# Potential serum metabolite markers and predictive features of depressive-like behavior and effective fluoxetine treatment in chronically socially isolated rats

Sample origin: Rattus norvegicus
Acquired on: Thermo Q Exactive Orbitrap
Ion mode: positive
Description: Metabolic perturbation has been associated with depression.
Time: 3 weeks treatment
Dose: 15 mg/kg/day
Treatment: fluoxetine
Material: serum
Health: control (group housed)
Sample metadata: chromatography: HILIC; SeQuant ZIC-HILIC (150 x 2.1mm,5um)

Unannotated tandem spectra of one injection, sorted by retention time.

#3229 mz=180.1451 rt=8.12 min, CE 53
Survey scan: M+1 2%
Product m/z	Abundance
55.9347	3
56.9426	14
57.9352	2
58.0283	2
59.0680	4
60.0578	12
61.0647	2
72.9373	12
73.0608	3
74.0868	26
76.0387	2
77.0783	5
90.9481	3
91.9474	2
91.9530	3
92.1104	100
103.0852	4
113.9638	9
121.0957	3
131.9745	5
133.1370	30
139.1191	5
163.1195	3
180.1460	64

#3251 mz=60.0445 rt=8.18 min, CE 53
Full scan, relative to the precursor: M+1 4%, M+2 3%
Product m/z	Abundance
60.0448	100
60.0560	13
60.0812	20

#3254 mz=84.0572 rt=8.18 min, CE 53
Product m/z	Abundance
56.0499	100
74.0966	11

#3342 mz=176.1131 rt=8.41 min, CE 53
Product m/z	Abundance
57.0525	6
85.0746	8
98.0780	11
100.0936	6
101.0696	16
111.0814	61
129.1050	100
176.1138	3

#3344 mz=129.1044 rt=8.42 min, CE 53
Product m/z	Abundance
55.0368	3
57.0525	12
70.0556	2
83.0589	4
98.0780	24
100.0936	8
101.0696	37
110.0735	3
111.0653	13
111.0814	74
127.0892	2
129.1050	100

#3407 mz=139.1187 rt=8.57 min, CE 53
Product m/z	Abundance
92.1105	100
139.1194	3

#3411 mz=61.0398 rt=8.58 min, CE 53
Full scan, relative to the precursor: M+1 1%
Product m/z	Abundance
61.0401	100
61.0846	1

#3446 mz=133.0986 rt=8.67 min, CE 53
Product m/z	Abundance
86.0966	24
87.1000	100
92.1105	3

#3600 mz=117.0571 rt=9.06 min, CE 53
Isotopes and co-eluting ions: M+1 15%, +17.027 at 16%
Product m/z	Abundance
71.0689	47
72.0811	44
89.0388	55
90.0464	39
91.0541	45
117.0578	100

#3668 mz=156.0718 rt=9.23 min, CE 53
Product m/z	Abundance
60.0571	96
63.0178	100
77.0276	8
78.0675	4
91.0399	9
107.0658	11
109.0637	33
138.0490	22
156.0724	5

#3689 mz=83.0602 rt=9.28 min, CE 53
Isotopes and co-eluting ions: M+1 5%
Product m/z	Abundance
56.0499	100

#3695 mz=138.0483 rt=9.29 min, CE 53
Product m/z	Abundance
50.0147	3
57.0524	8
60.0440	6
61.0021	17
63.0177	100
74.0051	5
75.0132	29
76.9969	5
78.0370	4
79.0126	6
89.0245	9
89.0419	11
91.0400	86
96.1075	3
102.1344	3
109.0507	4
138.0488	36
